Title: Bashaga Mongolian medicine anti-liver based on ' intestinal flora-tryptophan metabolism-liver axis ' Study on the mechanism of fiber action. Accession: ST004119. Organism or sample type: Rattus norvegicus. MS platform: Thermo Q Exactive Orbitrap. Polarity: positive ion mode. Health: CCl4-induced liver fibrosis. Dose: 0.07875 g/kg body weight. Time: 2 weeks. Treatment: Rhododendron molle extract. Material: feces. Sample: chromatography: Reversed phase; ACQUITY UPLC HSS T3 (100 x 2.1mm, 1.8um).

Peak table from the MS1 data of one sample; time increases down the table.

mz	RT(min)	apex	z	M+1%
509.3448	11.95	4.4e5	-	-
532.4115	11.95	3.7e5	-	-
687.4805	11.95	3.7e5	-	-
563.3559	11.95	3.4e5	-	-
603.4597	11.95	3.1e5	-	-
523.6007	11.95	2.8e5	-	-
682.5611	11.95	2.6e5	-	-
369.2615	11.95	2.2e5	-	-
701.4811	11.98	1.7e6	1	38
431.3522	11.98	9.3e5	-	-
360.2275	11.98	4.2e5	-	-
625.4796	11.98	4.0e5	-	-
391.3416	11.98	3.4e5	-	-
517.3512	11.98	3.1e5	-	-
450.4307	11.98	3.1e5	-	-
722.5912	11.98	3.0e5	-	-
705.4901	11.98	2.9e5	-	-
710.5917	11.98	2.6e5	-	-
464.4461	11.98	2.4e5	-	-
440.2857	11.98	2.1e5	-	-
608.4731	12.02	1.9e6	1	48
643.4903	12.02	1.6e6	-	-
613.4258	12.02	1.6e6	-	-
751.4592	12.02	9.3e5	1	53
455.3497	12.02	8.3e5	-	-
293.2475	12.02	6.8e5	-	-
689.4002	12.02	4.1e5	-	-
461.2873	12.02	3.8e5	-	-
728.5503	12.02	3.4e5	-	-
403.7478	12.02	2.9e5	-	-
465.1653	12.02	2.4e5	-	-
513.3553	12.02	2.4e5	-	-
451.3183	12.02	2.3e5	-	-
377.2293	12.02	2.3e5	-	-
605.5123	12.02	2.0e5	-	-
485.3243	12.02	1.9e5	-	-
569.4026	12.05	2.2e6	-	-
564.4473	12.05	1.9e6	-	-
520.4209	12.05	1.6e6	-	-
309.2786	12.05	7.1e5	-	-
482.3367	12.09	2.1e6	-	-
279.2319	12.09	1.8e6	-	-
461.3608	12.09	4.2e5	-	-
297.2421	12.09	3.1e5	-	-
389.2485	12.09	2.9e5	-	-
615.4591	12.13	2.5e6	1	43
130.1544	12.13	8.9e5	-	-
577.4817	12.13	7.4e5	-	-
112.5200	12.13	5.5e5	-	-
593.4768	12.13	5.5e5	1	38
501.3551	12.13	5.3e5	-	-
383.3672	12.13	4.7e5	-	-
671.4853	12.13	3.7e5	-	-
438.3429	12.13	3.3e5	-	-
374.7265	12.13	1.9e5	-	-
664.4558	12.13	1.9e5	-	-
328.2666	12.16	5.6e5	-	-
955.6823	12.16	2.4e5	-	-
411.3622	12.20	1.3e6	1	37
430.2616	12.20	1.1e6	-	-
415.3569	12.20	1.1e6	-	-
556.5302	12.20	5.6e5	1	47
257.2668	12.20	5.1e5	-	-
578.5116	12.20	4.5e5	-	-
627.4603	12.20	4.2e5	-	-
607.4173	12.20	3.4e5	-	-
395.2202	12.20	2.2e5	-	-
311.2577	12.20	2.1e5	-	-
545.3228	12.23	4.3e5	-	-
388.2224	12.23	3.4e5	-	-
471.3442	12.23	2.5e5	-	-
621.3965	12.23	2.3e5	-	-
603.3864	12.23	2.3e5	-	-
749.5163	12.23	1.9e5	-	-
241.1044	12.23	1.8e5	-	-
454.3407	12.27	8.1e5	-	-
425.3776	12.30	1.5e6	1	28
619.4893	12.30	5.1e5	-	-
421.3077	12.30	2.8e5	-	-
217.1048	12.30	2.2e5	-	-
443.8068	12.30	2.1e5	-	-
256.2633	12.34	2.1e6	-	-
427.3567	12.34	1.5e6	-	-
432.3591	12.34	5.2e5	1	41
590.5348	12.34	2.5e5	-	-
733.5529	12.34	2.0e5	-	-
488.3942	12.34	1.9e5	-	-
493.3500	12.38	1.6e6	1	36
662.5035	12.38	4.3e5	-	-
656.5455	12.38	2.2e5	-	-
526.3954	12.38	1.9e5	-	-
646.5759	12.38	1.9e5	-	-
425.3414	12.41	1.5e6	-	-
399.3257	12.41	8.4e5	-	-
112.5198	12.41	5.9e5	-	-
713.5311	12.41	4.3e5	1	47
189.1639	12.41	2.8e5	-	-
677.4798	12.41	2.6e5	-	-
200.3123	12.41	2.3e5	-	-
446.7661	12.41	2.2e5	-	-
411.3255	12.45	9.6e5	-	-
401.3415	12.45	8.3e5	-	-
423.3231	12.45	7.6e5	-	-
340.3574	12.45	3.7e5	-	-
165.9910	12.45	3.6e5	-	-
217.1952	12.45	3.5e5	-	-
606.4275	12.45	2.5e5	-	-
216.2325	12.45	2.4e5	-	-
596.4944	12.45	2.4e5	-	-
374.7263	12.45	2.4e5	-	-
556.4065	12.45	2.3e5	-	-
572.4153	12.45	2.3e5	-	-
983.7150	12.48	1.3e6	1	56
132.0352	12.48	7.2e5	-	-
577.3708	12.48	6.6e5	-	-
472.4150	12.48	6.1e5	-	-
518.2990	12.48	1.8e5	-	-
635.4852	12.52	1.9e6	1	48
693.4518	12.52	7.1e5	-	-
978.7611	12.52	4.7e5	1	76
142.9912	12.52	4.1e5	-	-
662.5923	12.52	3.6e5	-	-
109.0228	12.52	3.1e5	-	-
146.1540	12.52	2.6e5	-	-
805.4829	12.52	2.6e5	-	-
577.3189	12.52	2.2e5	-	-
645.4116	12.55	1.2e6	1	46
298.3104	12.55	9.5e5	-	-
704.6156	12.55	3.6e5	-	-
626.4832	12.55	2.0e5	-	-
447.2866	12.59	1.3e6	-	-
423.3444	12.59	1.1e6	1	26
519.3651	12.59	6.1e5	-	-
969.7353	12.59	3.1e5	-	-
429.2821	12.59	2.2e5	-	-
310.3103	12.63	2.2e6	1	20
673.5008	12.63	1.8e6	1	36
668.5456	12.63	8.4e5	1	41
533.4542	12.63	7.5e5	-	-
537.3798	12.63	5.9e5	-	-
425.3043	12.63	5.4e5	-	-
992.7401	12.63	5.4e5	-	-
671.4856	12.63	3.9e5	1	65
633.5059	12.63	3.2e5	-	-
651.4796	12.63	2.1e5	-	-
277.2161	12.63	1.8e5	-	-
633.1497	12.66	1.3e6	1	63
371.1010	12.66	9.8e5	-	-
413.3777	12.66	8.8e5	1	36
456.3472	12.66	8.7e5	-	-
442.3679	12.66	8.0e5	-	-
223.0635	12.66	5.7e5	-	-
493.2432	12.66	5.2e5	-	-
491.2435	12.66	5.2e5	-	-
443.2974	12.66	3.5e5	-	-
108.5179	12.66	3.3e5	-	-
523.3599	12.66	3.3e5	-	-
430.3764	12.66	2.7e5	-	-
409.2712	12.66	2.7e5	-	-
523.4333	12.66	2.4e5	-	-
614.1802	12.66	2.4e5	-	-
243.2876	12.66	2.3e5	-	-
135.1169	12.66	2.1e5	-	-
219.1742	12.66	1.8e5	-	-
112.5200	12.70	6.9e5	-	-
703.4737	12.70	5.9e5	-	-
367.3360	12.70	5.1e5	-	-
397.3465	12.70	4.6e5	-	-
386.3499	12.70	4.1e5	-	-
447.8770	12.70	2.4e5	-	-
507.3661	12.73	1.2e6	1	39
536.1655	12.73	1.0e6	-	-
963.6216	12.73	5.1e5	-	-
556.5298	12.73	3.8e5	-	-
697.3192	12.73	3.3e5	-	-
591.3866	12.73	2.6e5	-	-
513.3551	12.73	2.2e5	-	-
665.4945	12.73	2.0e5	-	-
383.3305	12.77	1.1e6	1	36
613.4796	12.77	8.0e5	1	56
735.4646	12.77	7.0e5	-	-
263.2368	12.77	4.2e5	-	-
578.5113	12.77	3.2e5	-	-
270.3002	12.77	3.1e5	-	-
163.9905	12.77	3.0e5	-	-
274.2375	12.77	2.1e5	-	-
200.2277	12.81	2.4e6	-	-
744.5830	12.81	3.4e5	-	-
130.1541	12.84	1.1e6	-	-
403.3573	12.84	6.9e5	-	-
404.3514	12.84	6.1e5	-	-
